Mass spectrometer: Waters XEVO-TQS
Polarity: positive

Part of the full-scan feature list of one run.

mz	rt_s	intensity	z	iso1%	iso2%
427.694	11	1.3e8	-	-	-
427.630	11	1.3e8	-	-	-
427.822	11	1.3e8	-	-	-
427.566	11	1.3e8	-	-	-
427.502	11	1.3e8	-	-	-
427.950	11	1.3e8	-	-	-
427.886	11	1.3e8	-	-	-
427.758	11	1.3e8	-	-	-
428.014	11	1.2e8	-	-	-
428.078	11	1.1e8	-	-	-
427.438	11	1.1e8	-	-	-
427.374	11	1.1e8	-	-	-
427.310	11	9.9e7	-	-	-
428.142	11	9.1e7	-	-	-
428.206	11	7.6e7	-	-	-
428.270	11	5.6e7	-	-	-
427.246	11	5.5e7	-	-	-
428.334	11	4.2e7	-	-	-
428.398	11	3.7e7	-	-	-
428.462	11	2.4e7	-	-	-
428.526	11	2.2e7	-	-	-
428.718	11	2.1e7	-	-	-
428.910	11	2.0e7	-	-	-
428.654	11	2.0e7	-	-	-
428.782	11	2.0e7	-	-	-
428.590	11	1.9e7	-	-	-
429.102	11	1.8e7	-	-	-
428.846	11	1.8e7	-	-	-
429.038	11	1.6e7	-	-	-
428.974	11	1.5e7	-	-	-
427.182	11	1.4e7	-	-	-
449.648	11	1.3e7	-	-	-
449.584	11	1.3e7	-	-	-
449.712	11	1.3e7	-	-	-
449.904	11	1.3e7	-	-	-
449.776	11	1.2e7	-	-	-
449.456	11	1.2e7	-	-	-
449.968	11	1.2e7	-	-	-
429.166	11	1.1e7	-	-	-
449.520	11	1.0e7	-	-	-
449.392	11	1.0e7	-	-	-
429.230	11	9.2e6	-	-	-
429.294	11	9.0e6	-	-	-
449.328	11	8.5e6	-	-	-
450.096	11	8.0e6	-	-	-
429.422	11	7.0e6	-	-	-
449.264	11	6.8e6	-	-	-
429.870	11	6.2e6	-	-	-
429.358	11	6.0e6	-	-	-
450.160	11	5.8e6	-	-	-
429.486	11	5.3e6	-	-	-
465.457	11	5.0e6	-	-	-
465.905	11	5.0e6	-	-	-
429.806	11	5.0e6	-	-	-
465.713	11	5.0e6	-	-	-
465.393	11	4.9e6	-	-	-
465.777	11	4.8e6	-	-	-
450.224	11	4.5e6	-	-	-
429.550	11	4.5e6	-	-	-
450.288	11	4.2e6	-	-	-
348.008	12	2.7e7	-	-	-
347.752	12	2.3e7	-	-	-
347.816	12	2.3e7	-	-	-
347.944	12	2.3e7	-	-	-
347.432	12	2.0e7	-	-	-
348.200	12	1.7e7	-	-	-
429.742	12	5.1e6	-	-	-
465.649	12	4.2e6	-	-	-
466.033	12	4.0e6	-	-	-
192.091	15	7.5e6	-	-	-
192.283	15	6.5e6	-	-	-
191.899	16	7.4e6	-	-	-
191.707	16	7.1e6	-	-	-
192.155	16	7.1e6	-	-	-
192.027	16	7.0e6	-	-	-
191.643	16	7.0e6	-	-	-
191.771	16	6.9e6	-	-	-
191.963	16	6.9e6	-	-	-
191.579	16	6.3e6	-	-	-
191.835	16	5.6e6	-	-	-
192.219	16	5.5e6	-	-	-
192.347	16	4.8e6	-	-	-
190.363	41	4.2e6	-	-	-
175.834	59	3.9e6	-	-	-
191.963	114	4.0e6	-	-	-
227.166	172	5.5e6	-	-	-
227.230	173	4.9e6	-	-	-
388.011	192	4.2e6	-	-	-
388.331	192	4.1e6	-	-	-
388.203	193	4.0e6	-	-	-
387.883	198	4.7e6	-	-	-
387.755	203	3.9e6	-	-	-
173.082	206	5.0e6	-	-	-
163.289	206	4.6e6	-	-	-
127.958	207	4.1e6	-	-	-
172.954	210	4.4e6	-	-	-
227.038	213	4.1e6	-	-	-
128.150	215	4.0e6	-	-	-
431.983	221	9.4e6	-	-	-
431.919	223	6.1e6	-	-	-
